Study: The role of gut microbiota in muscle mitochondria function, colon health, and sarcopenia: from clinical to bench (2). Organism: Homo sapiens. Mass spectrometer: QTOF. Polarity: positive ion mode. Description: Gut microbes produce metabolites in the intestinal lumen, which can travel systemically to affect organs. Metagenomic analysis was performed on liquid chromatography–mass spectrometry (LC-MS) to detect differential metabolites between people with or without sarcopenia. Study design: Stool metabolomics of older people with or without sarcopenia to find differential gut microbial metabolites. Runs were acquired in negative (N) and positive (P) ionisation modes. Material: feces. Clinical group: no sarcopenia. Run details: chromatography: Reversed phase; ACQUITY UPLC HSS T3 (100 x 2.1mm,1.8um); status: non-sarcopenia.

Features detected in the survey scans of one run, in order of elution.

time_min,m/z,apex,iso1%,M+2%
11.23,553.279,9.2e2,-,-
11.23,535.270,7.0e2,-,-
11.23,552.271,6.3e2,-,-
11.24,483.406,2.9e2,-,-
11.25,158.964,3.6e2,-,-
11.26,545.401,5.1e2,-,-
11.26,483.380,5.0e2,-,-
11.26,435.288,3.1e2,-,-
11.26,283.173,2.6e2,-,-
11.27,501.376,7.9e2,-,-
11.27,151.096,3.9e2,-,-
11.27,468.389,3.9e2,-,-
11.27,458.353,3.5e2,-,-
11.28,391.342,3.4e2,-,-
11.29,413.324,9.6e2,30,-
11.29,94.041,3.2e2,-,-
11.30,615.402,3.4e2,-,-
11.31,408.368,1.2e3,-,-
11.31,195.122,4.1e2,-,-
11.31,369.298,4.0e2,-,-
11.32,364.342,4.0e2,-,-
11.33,447.346,7.8e2,41,-
11.34,469.328,5.2e2,-,-
11.35,313.274,8.9e2,-,-
11.35,330.301,5.5e2,-,-
11.36,335.255,9.8e2,-,-
11.36,281.247,4.1e2,-,-
11.37,443.389,6.9e2,-,-
11.37,407.367,4.2e2,-,-
11.37,556.441,3.8e2,-,-
11.37,89.060,3.2e2,-,-
11.37,584.421,6.7e2,-,-
11.37,107.967,3.6e2,-,-
11.38,87.044,5.6e2,-,-
11.38,94.041,3.6e2,-,-
11.40,616.410,3.2e2,-,-
11.43,589.244,8.3e2,49,-
11.46,399.308,3.2e2,-,-
11.46,328.321,9.1e2,-,-
11.47,185.115,9.2e2,-,-
11.52,425.304,1.1e3,-,-
11.54,165.091,1.3e3,-,-
11.55,447.286,8.5e2,-,-
11.55,408.308,3.7e2,-,-
11.56,226.180,4.0e2,-,-
11.56,430.331,3.3e2,-,-
11.56,228.196,6.6e2,-,-
11.59,663.453,1.1e3,-,-
11.59,455.314,1.1e3,-,-
11.59,457.342,3.9e2,-,-
11.60,396.347,9.6e2,-,-
11.60,415.321,7.9e2,-,-
11.60,418.342,4.8e2,-,-
11.60,529.889,3.2e2,-,-
11.62,227.126,1.2e3,-,-
11.63,185.115,6.4e2,-,-
11.65,664.456,5.1e2,-,-
11.67,395.313,6.5e2,-,-
11.70,413.323,3.3e2,-,-
11.71,457.349,4.3e2,-,-
11.71,686.437,4.1e2,-,-
11.71,531.386,3.4e2,-,-
11.71,455.312,3.1e2,-,-
11.73,399.307,3.6e2,-,-
11.74,651.458,4.5e2,-,-
11.75,501.373,4.0e2,-,-
11.76,429.332,5.0e2,-,-
11.77,664.456,4.5e2,-,-
11.78,496.419,3.1e2,-,-
11.79,511.282,3.1e2,-,-
11.79,107.967,2.3e2,-,-
11.81,483.344,6.7e2,-,-
11.81,393.297,3.2e2,-,-
11.82,685.434,9.3e2,-,-
11.83,453.334,3.9e2,-,-
11.86,427.357,3.2e2,-,-
11.87,540.446,3.0e2,-,-
11.89,496.419,2.7e2,-,-
11.91,431.351,3.2e2,-,-
11.93,470.332,3.9e2,-,-
11.93,284.295,3.9e2,-,-
11.93,87.044,3.4e2,-,-
11.96,438.379,3.4e2,-,-
11.97,429.335,9.2e2,36,-
12.04,529.889,1.3e3,44,-
12.04,570.915,7.5e2,-,-
12.04,101.071,5.0e2,-,-
12.04,600.416,4.4e2,-,-
12.05,469.328,1.1e3,-,-
12.05,130.159,5.3e2,-,-
12.05,158.964,3.3e2,-,-
12.06,487.360,3.8e2,-,-
12.06,229.141,3.2e2,-,-
12.07,80.948,1.0e3,-,-
12.07,381.297,7.1e2,-,-
12.07,399.307,2.9e2,-,-
12.08,271.973,9.7e2,-,-
12.08,244.954,6.6e2,-,-
12.08,184.889,6.2e2,-,-
12.11,560.368,5.3e2,-,-
12.13,278.954,9.5e2,-,-
12.14,82.998,1.2e3,-,-
12.14,282.013,1.1e3,-,-
12.14,480.978,9.3e2,-,-
12.14,436.944,5.6e2,-,-
12.14,381.297,5.2e2,-,-
12.14,165.050,5.1e2,-,-
12.14,299.028,3.5e2,-,-
12.15,578.958,7.1e2,-,-
12.15,342.960,3.4e2,-,-
12.15,556.964,1.1e3,-,-
12.15,354.941,7.0e2,-,-
12.16,158.997,1.3e3,-,-
12.16,457.283,9.1e2,-,-
12.16,512.929,4.6e2,-,-
12.16,345.053,3.8e2,-,-
12.16,333.017,3.6e2,-,-
12.17,432.926,1.4e3,-,-
12.17,315.006,1.3e3,-,-
12.17,276.932,1.3e3,-,-
12.17,418.946,8.1e2,-,-
12.17,187.065,7.8e2,-,-
12.17,590.914,7.6e2,-,-
12.17,102.969,6.7e2,-,-
12.17,175.028,6.6e2,-,-
12.17,199.001,6.5e2,-,-
12.17,434.921,5.0e2,-,-
12.17,576.934,4.8e2,-,-
12.17,888.917,4.4e2,-,-
12.17,812.932,3.7e2,-,-
12.17,100.957,3.6e2,-,-
12.17,592.909,3.3e2,-,-
12.17,455.979,2.8e2,-,-
12.18,315.964,7.4e2,-,-
12.18,514.929,3.7e2,-,-
12.19,159.970,1.3e3,-,-
12.19,532.926,3.5e2,-,-
12.20,356.940,6.7e2,-,-
12.22,374.938,5.8e2,-,-
12.22,200.022,4.4e2,-,-
12.23,216.950,3.2e2,-,-
12.23,181.028,2.8e2,-,-
12.24,278.955,4.5e2,-,-
12.25,502.973,3.7e2,-,-
12.25,456.940,3.7e2,-,-
12.30,344.984,6.4e2,-,-
12.35,104.993,1.2e3,-,-
12.37,130.159,2.8e2,-,-
12.40,80.948,4.8e2,-,-
12.40,205.143,4.7e2,-,-
12.40,87.044,7.5e2,-,-
12.40,74.932,5.6e2,-,-
12.40,115.958,3.7e2,-,-
12.42,107.070,5.3e2,-,-
12.45,89.060,5.1e2,-,-
12.46,86.061,4.6e2,-,-
12.46,107.967,4.3e2,-,-
12.49,262.981,4.1e2,-,-
12.50,338.968,4.4e2,-,-
12.51,70.993,2.8e2,-,-
12.52,272.937,3.8e2,-,-
12.53,130.159,3.0e2,-,-
12.56,102.969,3.6e2,-,-
12.57,74.932,2.9e2,-,-
12.60,175.028,3.9e2,-,-
12.63,82.998,3.1e2,-,-
12.64,168.983,3.0e2,-,-
12.64,108.962,2.3e2,-,-
12.65,159.992,4.6e2,-,-
12.78,194.963,4.0e2,-,-
12.78,218.974,3.6e2,-,-
12.79,142.938,4.5e2,-,-
12.81,87.044,2.7e2,-,-
12.92,159.992,3.5e2,-,-
12.93,90.936,3.8e2,-,-
12.94,86.061,2.8e2,-,-
12.95,144.982,8.6e2,-,-
12.95,87.938,5.7e2,-,-
12.95,104.959,2.9e2,-,-
12.98,146.978,5.6e2,-,-
12.98,116.438,4.5e2,-,-
13.02,130.966,3.7e2,-,-
13.02,90.903,3.3e2,-,-
13.06,234.890,3.0e2,-,-
13.08,218.924,4.2e2,-,-
13.09,81.938,3.3e2,-,-
13.10,191.022,3.0e2,-,-
13.14,108.962,6.3e2,-,-
13.24,99.925,3.3e2,-,-
13.24,85.943,2.6e2,-,-
13.26,86.061,4.3e2,-,-
13.26,234.890,3.2e2,-,-
13.27,91.015,3.4e2,-,-
13.33,100.973,3.3e2,-,-
13.33,85.943,2.7e2,-,-
13.35,126.999,3.8e2,-,-
13.37,262.981,2.7e2,-,-
13.39,350.902,2.9e2,-,-
13.42,99.925,3.6e2,-,-
13.43,98.962,1.0e3,-,-
13.43,116.928,3.1e2,-,-
13.43,233.004,2.7e2,-,-
13.44,100.957,3.8e2,-,-
13.44,158.019,3.4e2,-,-
13.48,145.966,3.2e2,-,-
13.48,55.935,2.9e2,-,-
13.51,100.974,2.8e2,-,-
13.52,61.527,4.1e2,-,-
13.55,233.004,2.9e2,-,-
13.57,170.982,3.2e2,-,-
13.57,131.974,3.0e2,-,-
13.57,137.987,2.6e2,-,-
13.58,145.966,3.9e2,-,-
13.58,194.963,2.7e2,-,-
13.63,91.015,3.9e2,-,-
13.63,116.927,3.4e2,-,-
13.63,245.890,3.0e2,-,-
13.64,101.008,3.8e2,-,-
13.66,371.940,2.7e2,-,-
13.67,80.948,3.0e2,-,-
13.71,81.070,3.9e2,-,-
13.72,118.910,2.6e2,-,-
13.76,86.061,3.5e2,-,-
13.76,371.941,3.5e2,-,-
13.76,175.965,3.0e2,-,-
13.76,148.976,2.8e2,-,-
13.77,183.954,3.4e2,-,-
13.78,234.889,3.2e2,-,-
13.80,100.973,3.5e2,-,-
13.83,54.987,3.4e2,-,-
13.83,184.045,2.7e2,-,-
13.83,90.948,2.4e2,-,-
13.87,99.925,3.3e2,-,-
13.87,55.935,3.0e2,-,-
13.87,371.941,2.6e2,-,-
13.90,80.948,2.8e2,-,-
13.91,87.938,3.4e2,-,-
